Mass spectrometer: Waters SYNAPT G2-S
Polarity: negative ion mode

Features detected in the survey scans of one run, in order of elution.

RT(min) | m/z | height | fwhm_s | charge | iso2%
1.45 | 351.151 | 3.3e3 | 22 | 1 | -
1.45 | 446.195 | 3.3e3 | 20 | 1 | -
1.45 | 583.299 | 2.4e3 | 20 | 1 | -
1.45 | 895.468 | 1.7e3 | 8 | 1 | -
1.45 | 736.375 | 1.6e3 | 13 | 1 | -
1.45 | 327.099 | 1.2e3 | 19 | 1 | -
1.45 | 804.362 | 1.1e3 | 16 | 1 | -
1.45 | 963.456 | 1.1e3 | 8 | 1 | -
1.45 | 599.272 | 1.0e3 | 20 | 1 | -
1.45 | 494.198 | 9.9e2 | 21 | 1 | 30
1.45 | 325.108 | 8.6e2 | 6 | - | -
1.45 | 316.108 | 7.8e2 | 17 | - | -
1.45 | 514.182 | 7.3e2 | 21 | - | -
1.45 | 957.438 | 7.2e2 | 17 | - | -
1.45 | 1048.543 | 7.0e2 | 8 | 1 | -
1.45 | 335.105 | 6.8e2 | 21 | - | -
1.45 | 872.349 | 5.7e2 | 13 | - | -
1.45 | 1031.438 | 5.3e2 | 17 | - | -
1.45 | 605.290 | 5.3e2 | 20 | - | -
1.45 | 1116.530 | 5.0e2 | 7 | - | -
1.45 | 257.111 | 4.9e2 | 17 | - | -
1.45 | 333.093 | 4.9e2 | 14 | - | -
1.45 | 673.276 | 4.1e2 | 16 | - | -
1.47 | 810.379 | 2.1e3 | 18 | 1 | -
1.47 | 651.286 | 1.4e3 | 20 | 1 | -
1.47 | 315.101 | 1.1e3 | 18 | - | -
1.47 | 758.359 | 4.2e2 | 10 | - | -
1.50 | 572.215 | 2.8e3 | 19 | - | -
1.50 | 498.210 | 1.7e3 | 20 | 1 | -
1.50 | 725.290 | 1.5e3 | 18 | - | -
1.50 | 578.175 | 7.0e2 | 13 | - | -
1.50 | 719.275 | 6.9e2 | 21 | - | -
1.50 | 340.013 | 5.8e2 | 14 | - | -
1.50 | 820.332 | 5.4e2 | 18 | - | -
1.52 | 298.127 | 6.1e2 | 24 | - | -
1.52 | 793.277 | 5.7e2 | 19 | - | -
1.53 | 327.153 | 1.0e3 | 13 | - | -
1.53 | 267.096 | 5.8e2 | 30 | - | -
1.53 | 478.106 | 5.7e2 | 9 | - | -
1.53 | 1032.452 | 5.3e2 | 10 | - | -
1.53 | 345.110 | 5.2e2 | 21 | - | -
1.53 | 295.127 | 4.9e2 | 7 | - | -
1.53 | 493.089 | 4.5e2 | 20 | - | -
1.53 | 278.113 | 4.3e2 | 7 | - | -
1.53 | 735.246 | 4.0e2 | 13 | 1 | -
1.55 | 794.287 | 1.4e3 | 9 | - | -
1.55 | 710.206 | 1.2e3 | 8 | - | -
1.55 | 482.119 | 1.0e3 | 7 | - | -
1.55 | 413.121 | 9.7e2 | 20 | - | -
1.55 | 379.086 | 9.3e2 | 7 | 1 | -
1.55 | 556.124 | 9.0e2 | 12 | - | -
1.55 | 625.123 | 8.6e2 | 7 | - | -
1.55 | 356.126 | 8.4e2 | 13 | - | -
1.55 | 642.212 | 7.8e2 | 7 | - | -
1.55 | 393.101 | 6.7e2 | 3 | - | -
1.55 | 436.121 | 6.4e2 | 7 | - | -
1.57 | 726.300 | 3.1e3 | 9 | 1 | 8
1.57 | 488.136 | 2.8e3 | 8 | 1 | -
1.57 | 641.211 | 2.4e3 | 9 | 1 | -
1.57 | 325.031 | 2.4e3 | 7 | 1 | 33
1.57 | 710.212 | 1.7e3 | 7 | - | -
1.57 | 879.375 | 1.5e3 | 7 | 1 | -
1.57 | 567.207 | 1.3e3 | 7 | - | -
1.57 | 224.057 | 1.2e3 | 6 | - | -
1.57 | 387.029 | 1.1e3 | 4 | - | -
1.57 | 863.286 | 9.9e2 | 6 | 1 | -
1.57 | 778.199 | 8.9e2 | 5 | - | -
1.57 | 947.363 | 8.2e2 | 10 | - | -
1.57 | 452.086 | 6.5e2 | 11 | - | -
1.57 | 414.069 | 6.5e2 | 7 | - | -
1.57 | 1016.362 | 6.0e2 | 6 | - | -
1.57 | 788.269 | 5.8e2 | 6 | - | -
1.57 | 635.193 | 5.6e2 | 11 | - | -
1.57 | 631.184 | 5.6e2 | 5 | - | -
1.57 | 931.270 | 5.3e2 | 5 | - | -
1.57 | 605.163 | 5.1e2 | 9 | - | -
1.59 | 709.198 | 1.0e3 | 10 | - | -
1.59 | 350.145 | 9.2e2 | 12 | - | -
1.59 | 720.282 | 8.9e2 | 9 | - | -
1.59 | 425.102 | 8.3e2 | 18 | - | -
1.59 | 415.206 | 7.7e2 | 15 | - | -
1.59 | 1026.436 | 5.9e2 | 5 | - | -
1.59 | 414.246 | 4.6e2 | 18 | - | -
1.59 | 1100.436 | 4.1e2 | 12 | - | -
1.59 | 862.270 | 4.0e2 | 10 | - | -
1.59 | 132.092 | 4.0e2 | 16 | - | -
1.60 | 640.201 | 8.0e2 | 17 | - | -
1.60 | 634.185 | 5.8e2 | 17 | - | -
1.62 | 419.138 | 3.2e3 | 20 | - | -
1.62 | 487.125 | 1.6e3 | 20 | - | -
1.62 | 624.111 | 5.9e2 | 9 | - | -
1.62 | 403.047 | 5.8e2 | 9 | - | -
1.62 | 481.110 | 5.4e2 | 11 | - | -
1.62 | 250.016 | 4.5e2 | 21 | - | -
1.64 | 260.045 | 3.7e3 | 23 | 1 | -
1.64 | 334.049 | 2.0e3 | 7 | - | -
1.64 | 282.084 | 1.4e3 | 8 | - | -
1.64 | 328.033 | 1.1e3 | 8 | - | -
1.64 | 266.062 | 1.1e3 | 8 | - | -
1.64 | 555.114 | 7.4e2 | 6 | - | -
1.64 | 549.095 | 6.4e2 | 5 | 1 | -
1.64 | 623.103 | 4.9e2 | 8 | - | -
1.64 | 276.017 | 4.4e2 | 29 | - | -
1.65 | 402.036 | 1.7e3 | 7 | - | -
1.65 | 350.075 | 7.3e2 | 6 | - | -
1.65 | 464.008 | 7.0e2 | 9 | - | -
1.65 | 470.023 | 6.6e2 | 7 | - | -
1.65 | 538.013 | 6.0e2 | 8 | 1 | -
1.65 | 396.019 | 5.0e2 | 10 | - | -
1.68 | 255.233 | 6.4e2 | 55 | - | -
1.68 | 605.999 | 5.4e2 | 5 | - | -
1.72 | 383.113 | 6.3e2 | 8 | - | -
1.72 | 129.019 | 4.6e2 | 11 | - | -
1.73 | 351.058 | 6.2e2 | 11 | - | -
1.75 | 237.092 | 2.8e3 | 11 | 1 | -
1.75 | 549.088 | 5.4e2 | 7 | - | -
1.75 | 150.915 | 4.2e2 | 28 | - | -
1.77 | 405.095 | 5.4e2 | 6 | - | -
1.80 | 194.905 | 7.1e2 | 27 | - | -
1.80 | 218.982 | 4.2e2 | 19 | - | -
1.82 | 251.078 | 7.9e2 | 9 | - | -
1.82 | 361.014 | 7.3e2 | 5 | - | -
1.82 | 213.038 | 4.9e2 | 5 | - | -
1.82 | 254.916 | 4.1e2 | 30 | - | -
1.82 | 330.116 | 4.0e2 | 19 | - | -
1.84 | 339.032 | 9.0e2 | 7 | - | -
1.84 | 145.051 | 8.1e2 | 15 | - | -
1.84 | 240.911 | 4.1e2 | 15 | - | -
1.87 | 452.922 | 9.8e2 | 26 | - | -
1.87 | 271.036 | 8.0e2 | 7 | - | -
1.87 | 518.870 | 6.1e2 | 15 | - | -
1.87 | 298.945 | 4.7e2 | 11 | - | -
1.88 | 254.926 | 7.2e2 | 20 | - | -
1.88 | 203.050 | 5.4e2 | 14 | - | -
1.90 | 248.960 | 3.4e3 | 33 | - | -
1.90 | 224.938 | 5.8e2 | 30 | - | -
1.90 | 322.911 | 4.7e2 | 23 | - | -
1.90 | 166.910 | 4.6e2 | 37 | - | -
1.90 | 398.867 | 4.5e2 | 16 | - | -
1.90 | 102.957 | 4.2e2 | 25 | - | -
1.92 | 378.918 | 1.0e3 | 29 | - | -
1.92 | 588.897 | 5.2e2 | 19 | - | -
1.92 | 514.892 | 4.6e2 | 21 | - | -
1.93 | 316.948 | 2.5e3 | 29 | - | -
1.93 | 384.935 | 1.3e3 | 29 | - | -
1.93 | 298.943 | 6.4e2 | 17 | - | -
1.93 | 134.047 | 4.6e2 | 15 | - | -
1.93 | 586.858 | 4.1e2 | 24 | - | -
1.95 | 186.939 | 4.2e2 | 14 | - | -
1.97 | 520.909 | 8.8e2 | 20 | - | -
1.97 | 450.882 | 6.7e2 | 21 | - | -
1.97 | 192.034 | 5.5e2 | 5 | - | -
1.97 | 304.914 | 5.3e2 | 23 | - | -
1.99 | 242.943 | 1.8e3 | 32 | - | -
1.99 | 243.880 | 8.2e2 | 37 | - | -
1.99 | 446.905 | 5.5e2 | 27 | - | -
2.00 | 130.966 | 1.5e3 | 31 | - | -
2.00 | 310.930 | 9.8e2 | 29 | - | -
2.00 | 238.932 | 4.9e2 | 26 | - | -
2.00 | 292.926 | 4.7e2 | 21 | - | -
2.00 | 518.867 | 4.7e2 | 13 | - | -
2.02 | 180.973 | 1.7e3 | 31 | - | -
2.02 | 174.041 | 4.0e2 | 15 | - | -
2.05 | 198.040 | 5.4e2 | 9 | - | -
2.07 | 305.049 | 5.8e2 | 9 | - | -
2.07 | 186.930 | 5.0e2 | 28 | - | -
2.08 | 351.056 | 1.1e3 | 10 | - | -
2.10 | 571.996 | 1.1e3 | 30 | - | -
2.12 | 497.991 | 1.0e3 | 29 | - | -
2.12 | 639.983 | 7.8e2 | 30 | - | -
2.12 | 146.961 | 6.7e2 | 35 | - | -
2.13 | 362.017 | 1.6e3 | 40 | - | -
2.13 | 633.964 | 5.5e2 | 14 | - | -
2.15 | 504.008 | 1.6e3 | 30 | 1 | -
2.15 | 548.104 | 5.6e2 | 8 | 1 | -
2.15 | 565.978 | 5.5e2 | 33 | - | -
2.19 | 317.147 | 4.1e2 | 16 | - | -
2.20 | 481.087 | 7.9e2 | 14 | - | -
2.25 | 263.996 | 5.4e2 | 13 | - | -
2.25 | 601.246 | 4.9e2 | 9 | - | -
2.27 | 359.984 | 5.1e2 | 32 | - | -
2.27 | 358.005 | 4.2e2 | 17 | - | -
2.28 | 685.052 | 6.2e2 | 32 | - | -
2.28 | 560.095 | 4.1e2 | 8 | - | -
2.30 | 151.026 | 1.5e3 | 10 | - | -
2.30 | 470.129 | 1.4e3 | 7 | 1 | -
2.30 | 441.025 | 9.9e2 | 9 | - | -
2.30 | 560.098 | 7.9e2 | 6 | - | -
2.30 | 351.055 | 5.1e2 | 8 | - | -
2.32 | 430.004 | 9.9e2 | 33 | - | -
2.32 | 277.088 | 6.3e2 | 7 | - | -
2.32 | 675.179 | 4.3e2 | 6 | - | -
2.33 | 300.046 | 2.0e3 | 34 | 1 | -
2.33 | 691.068 | 1.2e3 | 27 | - | -
2.33 | 295.033 | 8.3e2 | 36 | - | -
2.33 | 266.089 | 7.3e2 | 11 | - | -
2.33 | 284.001 | 4.4e2 | 29 | - | -
2.35 | 134.047 | 1.5e3 | 8 | - | -
2.35 | 299.064 | 8.3e2 | 6 | - | -
2.35 | 431.167 | 7.5e2 | 7 | - | -
